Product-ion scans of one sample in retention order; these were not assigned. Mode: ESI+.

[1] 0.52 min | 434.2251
main peaks [above 20% of base peak]:
319.1557 337.1656 434.2224
other peaks [below 20%]:
132.0682 132.1013 224.0792 232.1196 301.1451 302.1199 320.1583

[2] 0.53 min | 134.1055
main peaks [above 20% of base peak]:
86.0954 87.0987
other peaks [below 20%]:
132.0991 134.1069

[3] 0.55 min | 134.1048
main peaks [above 20% of base peak]:
86.0957 87.0990
other peaks [below 20%]:
88.0968 132.0967 134.1075

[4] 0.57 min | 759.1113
main peaks [above 20% of base peak]:
121.0648 138.0899 622.0294
other peaks [below 20%]:
122.0660 139.0930 393.9680 455.9924 540.0023 623.0296 624.0250

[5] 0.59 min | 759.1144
main peaks [above 20% of base peak]:
121.0633 138.0908 622.0273
other peaks [below 20%]:
139.0942 245.9368 455.9872 475.9940 539.9998 621.9627 623.0316

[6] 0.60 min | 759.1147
main peaks [above 20% of base peak]:
121.0636 138.0904 622.0259
other peaks [below 20%]:
122.0669 139.0951 289.9419 477.9933 540.0082 623.0287 624.0326

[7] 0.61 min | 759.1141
main peaks [above 20% of base peak]:
121.0639 138.0908 622.0283
other peaks [below 20%]:
122.0663 139.0939 540.0029 558.0148 623.0328 624.0352

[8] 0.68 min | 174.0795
main peaks [above 20% of base peak]:
87.0441 88.0100 112.0756 131.9317 142.9761 149.9412 149.9623 157.0988 158.0542 174.0783

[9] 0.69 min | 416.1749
main peaks [above 20% of base peak]:
244.1253 301.1477 341.1442 414.2101 416.1760
other peaks [below 20%]:
224.1003 227.0092 240.9860 313.1532 398.1592

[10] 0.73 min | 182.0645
main peaks [above 20% of base peak]:
113.9626 141.9578 159.9715 166.0489 182.0646
other peaks [below 20%]:
97.9699 136.0742 140.0584 148.0405 167.0418

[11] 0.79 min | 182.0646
main peaks [above 20% of base peak]:
97.9684 113.9645 136.0739 141.9540 182.0675
other peaks [below 20%]:
137.9731 142.0306 142.9782 159.9682 166.0488

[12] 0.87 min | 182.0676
main peaks [above 20% of base peak]:
136.0745 141.9569 159.9677 182.0645
other peaks [below 20%]:
97.9686 113.9597 134.9409 165.0389 165.0553 167.0392

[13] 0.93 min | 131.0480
main peaks [above 20% of base peak]:
103.0531 104.0568
other peaks [below 20%]:
86.0970 131.0481

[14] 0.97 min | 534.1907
main peaks [above 20% of base peak]:
369.1102 387.1350
other peaks [below 20%]:
160.0441 163.0127 178.0546 196.0693 204.0329 305.0838 388.1147 420.4634

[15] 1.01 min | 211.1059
main peaks [above 20% of base peak]:
211.1063
other peaks [below 20%]:
86.0567 138.0950 150.0887 150.9665 165.0656 166.0549 195.1243 202.1196 206.0334

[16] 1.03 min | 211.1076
main peaks [above 20% of base peak]:
211.1065
other peaks [below 20%]:
119.0501 133.9654 154.8876 165.1268 166.0649 169.0070 188.9631 194.1117 195.2498

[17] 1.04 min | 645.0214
main peaks [above 20% of base peak]:
120.0744 166.0862 219.9574 337.9302 345.8574 355.9117 399.1284 463.4796 544.4086 559.1877

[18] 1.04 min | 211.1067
main peaks [above 20% of base peak]:
211.1085
other peaks [below 20%]:
86.0595 88.9515 124.9911 165.0688 165.0951 175.1003 181.9506 189.0470 193.1095

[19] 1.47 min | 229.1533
main peaks [above 20% of base peak]:
117.9458 135.9403 136.1168 141.9571 155.0110 160.9732 180.0545 186.9522 215.1996 229.1550

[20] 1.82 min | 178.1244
main peaks [above 20% of base peak]:
178.1207
other peaks [below 20%]:
119.0254 119.0465 140.9527 141.9607 150.0067 155.9709 163.0462 167.0121

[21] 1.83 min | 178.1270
main peaks [above 20% of base peak]:
91.0611 119.0489 157.9913 159.0290
other peaks [below 20%]:
74.9296 84.9567 102.9498 127.1101 154.0413 162.9996

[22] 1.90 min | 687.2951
main peaks [above 20% of base peak]:
416.1789 685.3362 687.2894
other peaks [below 20%]:
171.0803 189.0848 246.1117 305.0804 417.1896 499.2068 602.0161

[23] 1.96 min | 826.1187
main peaks [above 20% of base peak]:
205.0956 622.0299
other peaks [below 20%]:
118.0653 188.0706 206.1173 247.9347 478.0014 540.0067 558.0524 623.0338

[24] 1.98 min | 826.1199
main peaks [above 20% of base peak]:
188.0684 205.0970 622.0278
other peaks [below 20%]:
146.0609 206.0968 373.9686 455.9818 477.9898 539.9983 623.0339

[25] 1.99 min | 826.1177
main peaks [above 20% of base peak]:
188.0704 205.0954 622.0284
other peaks [below 20%]:
146.0584 206.1009 351.9637 476.0052 477.9846 540.0052 623.0278

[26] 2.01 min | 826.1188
main peaks [above 20% of base peak]:
188.0690 205.0967 622.0293
other peaks [below 20%]:
146.0598 393.9714 475.9893 477.9837 540.0041 623.0354 624.0363

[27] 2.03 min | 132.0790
main peaks [above 20% of base peak]:
132.0794
other peaks [below 20%]:
86.0598 86.0931 115.0532 117.0592 130.0674

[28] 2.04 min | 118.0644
main peaks [above 20% of base peak]:
118.0639
other peaks [below 20%]:
91.0554

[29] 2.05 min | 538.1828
main peaks [above 20% of base peak]:
344.1408 362.1503 538.1821
other peaks [below 20%]:
261.1040 268.1054 345.1445 362.1054 363.1514

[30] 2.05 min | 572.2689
main peaks [above 20% of base peak]:
188.0664 572.2701
other peaks [below 20%]:
127.0842 132.0841 147.0670 155.0784 169.1338 329.1791 351.8572 570.2814

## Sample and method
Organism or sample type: Homo sapiens
MS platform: maXis
Preparation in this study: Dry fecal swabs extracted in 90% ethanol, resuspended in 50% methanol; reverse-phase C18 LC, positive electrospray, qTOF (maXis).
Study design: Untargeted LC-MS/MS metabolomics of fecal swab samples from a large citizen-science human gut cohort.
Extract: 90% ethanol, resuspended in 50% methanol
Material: feces
Title: AmericanGut3K dataset
